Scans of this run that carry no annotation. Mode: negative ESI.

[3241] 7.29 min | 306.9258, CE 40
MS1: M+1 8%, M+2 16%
144.9458; 100 / 90.9711; 29 / 216.9306; 7 / 237.2657; 3

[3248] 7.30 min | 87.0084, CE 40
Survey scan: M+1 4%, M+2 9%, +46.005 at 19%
87.0083; 100 / 82.7762; 5

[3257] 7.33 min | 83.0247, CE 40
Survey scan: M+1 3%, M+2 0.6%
83.0247; 100 / 68.0010; 2

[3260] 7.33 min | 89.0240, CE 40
60.9924; 100 / 89.0243; 6

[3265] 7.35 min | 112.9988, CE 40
68.9952; 100

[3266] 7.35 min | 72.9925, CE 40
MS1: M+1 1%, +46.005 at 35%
72.9926; 100

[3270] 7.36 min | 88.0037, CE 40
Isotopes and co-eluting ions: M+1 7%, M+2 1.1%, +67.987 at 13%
60.9925; 100 / 88.0037; 24 / 52.3852; 4 / 78.6836; 3 / 65.4735; 3

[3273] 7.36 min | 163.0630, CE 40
118.9930; 100 / 66.0093; 14

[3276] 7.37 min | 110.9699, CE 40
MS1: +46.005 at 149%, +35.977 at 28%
68.0136; 100 / 78.9588; 82 / 65.9980; 32 / 67.0295; 25 / 105.0239; 19 / 57.0631; 19 / 62.0415; 19

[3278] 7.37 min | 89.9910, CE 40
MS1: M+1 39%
60.9924; 100 / 89.9911; 5 / 61.9958; 3

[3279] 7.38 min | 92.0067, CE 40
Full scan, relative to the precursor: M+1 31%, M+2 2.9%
65.0139; 100

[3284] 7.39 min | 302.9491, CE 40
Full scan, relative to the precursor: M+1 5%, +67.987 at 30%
93.0345; 100 / 172.9910; 67 / 79.9568; 17 / 194.9971; 8 / 222.9914; 4 / 167.0028; 4 / 121.9811; 4 / 97.9266; 4

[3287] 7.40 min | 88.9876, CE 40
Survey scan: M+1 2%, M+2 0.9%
60.9925; 100 / 88.9876; 65

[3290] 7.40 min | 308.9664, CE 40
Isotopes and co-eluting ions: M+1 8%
172.9908; 100 / 93.0345; 77 / 172.9407; 7 / 92.0816; 7 / 298.3696; 7 / 214.9803; 6 / 50.9744; 4

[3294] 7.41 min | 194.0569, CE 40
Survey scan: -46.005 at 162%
96.9603; 100 / 127.4082; 81 / 140.3887; 75 / 71.4793; 70 / 58.5983; 65 / 61.6351; 60

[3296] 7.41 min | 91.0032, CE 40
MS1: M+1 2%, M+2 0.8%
62.9970; 100 / 69.4843; 92 / 71.5226; 77 / 60.3321; 75

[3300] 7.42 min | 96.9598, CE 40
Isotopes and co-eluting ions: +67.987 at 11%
96.9600; 100 / 78.9585; 28 / 79.9568; 5

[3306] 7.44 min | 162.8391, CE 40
162.8390; 100 / 118.9932; 15 / 121.0520; 3 / 52.6188; 2 / 81.5619; 2

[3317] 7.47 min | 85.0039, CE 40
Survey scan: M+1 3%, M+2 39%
85.0039; 100 / 57.9928; 7 / 69.0340; 1

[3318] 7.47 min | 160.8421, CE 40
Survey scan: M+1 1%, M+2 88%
160.8423; 100 / 73.0289; 13 / 111.4683; 4 / 57.2396; 3 / 102.6172; 3 / 78.6107; 3 / 59.7977; 3

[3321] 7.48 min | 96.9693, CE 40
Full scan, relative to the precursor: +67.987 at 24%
78.9585; 100 / 96.9691; 16

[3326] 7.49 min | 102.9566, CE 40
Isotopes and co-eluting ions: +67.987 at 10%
59.0131; 100 / 74.9615; 5 / 75.0086; 4 / 61.9878; 3 / 71.0393; 3

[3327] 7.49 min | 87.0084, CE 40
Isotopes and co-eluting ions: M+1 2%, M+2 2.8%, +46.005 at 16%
87.0084; 100 / 74.1244; 6

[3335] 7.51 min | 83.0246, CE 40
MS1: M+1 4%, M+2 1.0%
83.0247; 100 / 68.0009; 1

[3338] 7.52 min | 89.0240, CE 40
60.9924; 100 / 89.0241; 10

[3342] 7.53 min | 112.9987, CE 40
68.9952; 100

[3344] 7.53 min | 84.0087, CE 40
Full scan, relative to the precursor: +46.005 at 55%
68.0008; 100

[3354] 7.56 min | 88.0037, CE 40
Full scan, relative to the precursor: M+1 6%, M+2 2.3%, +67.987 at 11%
60.9925; 100 / 88.0036; 41 / 60.1795; 3 / 77.2646; 3

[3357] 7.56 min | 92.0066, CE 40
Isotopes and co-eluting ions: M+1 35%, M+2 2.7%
65.0139; 100

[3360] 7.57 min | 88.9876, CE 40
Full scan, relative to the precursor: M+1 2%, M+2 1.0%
60.9924; 100 / 88.9876; 62

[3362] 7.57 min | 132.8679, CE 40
132.8680; 100 / 96.9692; 5 / 71.0132; 2 / 78.9588; 1 / 120.0116; 1

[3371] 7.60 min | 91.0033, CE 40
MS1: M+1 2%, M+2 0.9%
65.0139; 100 / 76.7817; 85 / 86.8608; 62 / 62.6099; 60 / 72.9928; 59

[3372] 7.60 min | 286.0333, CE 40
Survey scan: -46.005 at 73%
113.0357; 100 / 109.0169; 61 / 227.1032; 56 / 140.0707; 51 / 118.9661; 50 / 198.1841; 48

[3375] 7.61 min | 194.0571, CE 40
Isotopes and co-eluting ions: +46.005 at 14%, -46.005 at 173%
100.9094; 100 / 158.9109; 95 / 127.8793; 93 / 183.2027; 93

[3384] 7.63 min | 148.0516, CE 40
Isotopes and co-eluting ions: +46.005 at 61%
76.9696; 100 / 94.9806; 22 / 82.8789; 20 / 67.9044; 18

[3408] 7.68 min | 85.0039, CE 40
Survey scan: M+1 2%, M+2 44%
85.0039; 100 / 57.9928; 4 / 81.0712; 1

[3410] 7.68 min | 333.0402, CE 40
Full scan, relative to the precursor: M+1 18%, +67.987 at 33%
130.0662; 100 / 287.0354; 89 / 213.0350; 54 / 204.7756; 16

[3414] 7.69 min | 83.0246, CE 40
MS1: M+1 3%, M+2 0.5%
83.0247; 100 / 68.0008; 2

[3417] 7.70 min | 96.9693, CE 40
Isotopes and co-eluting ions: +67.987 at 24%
78.9585; 100 / 96.9691; 16

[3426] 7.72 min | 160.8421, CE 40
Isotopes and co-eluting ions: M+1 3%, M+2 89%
160.8422; 100 / 59.0132; 5 / 132.9807; 4 / 104.9862; 4 / 73.0114; 4

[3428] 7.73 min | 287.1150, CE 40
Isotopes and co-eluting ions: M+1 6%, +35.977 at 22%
215.0834; 100 / 172.9401; 89 / 171.0925; 80 / 86.0248; 77 / 118.9661; 62 / 116.0503; 55 / 92.0815; 48 / 225.9271; 42

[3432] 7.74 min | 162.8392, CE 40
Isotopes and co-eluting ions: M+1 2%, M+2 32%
162.8391; 100 / 118.9926; 26 / 121.0524; 4

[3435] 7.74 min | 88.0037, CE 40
60.9924; 100 / 88.0037; 37 / 67.3972; 4 / 51.6613; 3

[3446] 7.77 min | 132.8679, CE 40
132.8680; 100 / 96.9694; 7 / 78.9588; 2 / 66.0654; 1

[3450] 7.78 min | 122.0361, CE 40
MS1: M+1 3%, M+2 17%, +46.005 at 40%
122.0357; 100 / 61.9879; 54 / 95.0250; 45 / 82.0171; 30 / 79.0301; 28 / 67.0296; 24

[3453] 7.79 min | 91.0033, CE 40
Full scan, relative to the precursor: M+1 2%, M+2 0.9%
65.0139; 100 / 81.6762; 80 / 58.8476; 79 / 79.4298; 76 / 51.9460; 74 / 59.8272; 72

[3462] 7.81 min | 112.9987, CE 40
68.9952; 100

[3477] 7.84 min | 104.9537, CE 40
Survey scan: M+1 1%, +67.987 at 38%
68.6755; 100 / 67.1036; 98 / 58.3197; 97 / 54.5620; 96 / 65.7750; 92 / 67.1074; 92 / 63.0886; 87

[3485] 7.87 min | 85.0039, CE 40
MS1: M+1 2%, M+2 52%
85.0039; 100 / 57.9927; 7

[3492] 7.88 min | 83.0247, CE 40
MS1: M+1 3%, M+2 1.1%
83.0247; 100 / 68.0009; 2

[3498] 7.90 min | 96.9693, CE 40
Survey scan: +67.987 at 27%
78.9585; 100 / 96.9694; 18

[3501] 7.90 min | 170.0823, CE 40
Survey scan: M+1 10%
126.8814; 100 / 170.0823; 43 / 68.9952; 19 / 76.9571; 14 / 102.9565; 13 / 114.9518; 12 / 98.9566; 9 / 102.9457; 8 / 75.9612; 8 / 72.0529; 8

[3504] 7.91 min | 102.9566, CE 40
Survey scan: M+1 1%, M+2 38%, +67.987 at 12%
59.0132; 100 / 74.9617; 17 / 83.8669; 5 / 61.0760; 4 / 74.0242; 4

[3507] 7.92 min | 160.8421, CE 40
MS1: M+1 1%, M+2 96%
160.8421; 100 / 104.9861; 6 / 132.9808; 4 / 85.0291; 3 / 73.0292; 3 / 59.0131; 3 / 126.0664; 3

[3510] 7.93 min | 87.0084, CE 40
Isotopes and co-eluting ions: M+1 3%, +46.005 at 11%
87.0084; 100 / 61.2648; 6

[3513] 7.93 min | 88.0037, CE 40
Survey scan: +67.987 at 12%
60.9925; 100 / 88.0037; 35 / 66.8853; 3

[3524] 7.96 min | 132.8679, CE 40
132.8680; 100 / 71.0133; 4 / 96.9694; 4 / 78.9585; 3 / 86.0689; 3 / 58.0139; 2 / 63.0519; 2 / 60.0464; 2

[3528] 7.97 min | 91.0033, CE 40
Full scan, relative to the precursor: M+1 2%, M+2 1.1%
65.0142; 100 / 57.1662; 94 / 77.2863; 90 / 56.8197; 90

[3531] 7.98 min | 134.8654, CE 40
134.8656; 100 / 97.4504; 2 / 65.8561; 1 / 107.2483; 1 / 120.5752; 1

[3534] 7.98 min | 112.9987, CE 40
68.9952; 100

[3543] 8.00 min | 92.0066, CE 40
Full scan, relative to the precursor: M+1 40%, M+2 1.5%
65.0138; 100 / 87.3152; 2

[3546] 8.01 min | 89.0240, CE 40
60.9924; 100 / 89.0241; 18

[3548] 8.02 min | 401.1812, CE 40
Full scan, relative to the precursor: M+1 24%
75.0082; 100 / 401.1791; 90 / 85.0291; 69 / 59.0134; 67 / 133.9935; 66 / 71.0135; 62

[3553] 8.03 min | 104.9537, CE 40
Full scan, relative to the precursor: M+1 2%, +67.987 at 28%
67.0341; 100 / 78.1081; 95

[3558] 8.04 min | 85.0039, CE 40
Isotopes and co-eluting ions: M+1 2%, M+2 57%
85.0039; 100 / 57.9927; 5

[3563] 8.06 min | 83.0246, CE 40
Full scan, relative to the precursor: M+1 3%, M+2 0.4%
83.0247; 100 / 68.0011; 2 / 56.0008; 1

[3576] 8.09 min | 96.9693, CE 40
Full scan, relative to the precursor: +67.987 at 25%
78.9585; 100 / 96.9691; 17

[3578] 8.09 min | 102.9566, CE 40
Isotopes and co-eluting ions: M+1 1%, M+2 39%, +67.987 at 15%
59.0131; 100 / 74.9614; 24 / 75.0078; 10 / 61.9878; 7 / 102.9567; 7

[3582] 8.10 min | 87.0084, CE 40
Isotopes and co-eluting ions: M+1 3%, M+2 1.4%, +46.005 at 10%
87.0083; 100 / 70.6170; 6

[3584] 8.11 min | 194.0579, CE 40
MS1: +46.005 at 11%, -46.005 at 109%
158.0824; 100 / 55.3521; 20 / 171.3288; 20 / 59.1741; 19 / 69.4966; 19 / 182.0368; 18 / 181.2130; 18 / 52.5644; 16

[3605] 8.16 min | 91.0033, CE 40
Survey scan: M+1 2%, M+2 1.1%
81.7246; 100 / 86.1487; 100 / 65.0136; 99 / 62.3098; 85

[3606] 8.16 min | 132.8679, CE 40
132.8679; 100 / 96.9695; 10 / 107.8587; 2 / 125.9364; 1

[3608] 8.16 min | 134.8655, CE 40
134.8656; 100 / 93.0342; 12 / 92.0263; 4 / 96.9691; 3 / 108.0216; 2 / 71.8770; 2 / 65.0139; 2 / 85.9526; 2

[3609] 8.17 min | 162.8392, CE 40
75.0268; 100 / 162.8392; 14 / 79.9567; 5 / 118.9926; 4

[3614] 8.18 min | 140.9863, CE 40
72.9925; 100 / 69.2157; 73 / 93.8800; 61

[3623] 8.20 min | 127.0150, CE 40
82.9456; 100 / 127.0149; 70 / 82.9894; 69 / 60.9750; 45

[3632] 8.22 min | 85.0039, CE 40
85.0039; 100 / 57.9927; 8

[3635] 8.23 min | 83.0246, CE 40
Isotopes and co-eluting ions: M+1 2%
83.0247; 100 / 68.0008; 2 / 64.0565; 1 / 51.0073; 1

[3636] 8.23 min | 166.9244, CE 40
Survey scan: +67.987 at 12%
138.9294; 100 / 110.9346; 21 / 71.9799; 11 / 59.9607; 10

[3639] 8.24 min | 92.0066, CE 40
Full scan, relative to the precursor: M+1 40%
65.0139; 100 / 65.6077; 2 / 52.3145; 2 / 64.2559; 2

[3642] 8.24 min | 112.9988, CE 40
68.9952; 100

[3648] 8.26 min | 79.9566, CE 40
79.9570; 100 / 56.5618; 2 / 68.3369; 2

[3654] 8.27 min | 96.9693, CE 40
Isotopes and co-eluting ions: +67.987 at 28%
78.9585; 100 / 96.9694; 17

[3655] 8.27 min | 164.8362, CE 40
136.9326; 100 / 164.8360; 65

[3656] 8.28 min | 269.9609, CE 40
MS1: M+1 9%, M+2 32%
79.9569; 100 / 212.0027; 94 / 80.9649; 60 / 132.0458; 29 / 242.9515; 3 / 181.1573; 3 / 145.1786; 2 / 54.0138; 2

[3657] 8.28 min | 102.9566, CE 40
59.0132; 100 / 74.9614; 11 / 102.9567; 7 / 67.5626; 6 / 62.3933; 6 / 95.1355; 5 / 54.1160; 5

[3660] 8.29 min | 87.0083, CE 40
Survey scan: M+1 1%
87.0084; 100 / 68.5555; 6 / 66.4979; 6

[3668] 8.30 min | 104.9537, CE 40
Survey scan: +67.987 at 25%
96.3701; 100 / 72.3400; 98 / 56.2292; 88

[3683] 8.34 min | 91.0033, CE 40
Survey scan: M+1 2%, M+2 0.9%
53.8481; 100 / 77.1505; 85 / 56.7968; 83 / 52.7859; 81 / 61.3260; 76 / 87.4053; 76 / 74.7081; 74

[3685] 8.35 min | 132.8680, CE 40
132.8680; 100 / 96.9697; 10 / 78.9588; 3 / 60.0120; 2

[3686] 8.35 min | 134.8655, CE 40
134.8656; 100 / 114.4340; 2 / 82.3710; 2 / 54.2796; 2

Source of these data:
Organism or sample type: Canis lupus familiaris
Instrument: Thermo Q Exactive Orbitrap
Study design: Serum metabolomes of diabetic dogs were compared with breed-matched healthy control dogs to test whether they resemble human type 1 diabetes. Untargeted LC-MS was run in positive and negative ion modes.
Sample: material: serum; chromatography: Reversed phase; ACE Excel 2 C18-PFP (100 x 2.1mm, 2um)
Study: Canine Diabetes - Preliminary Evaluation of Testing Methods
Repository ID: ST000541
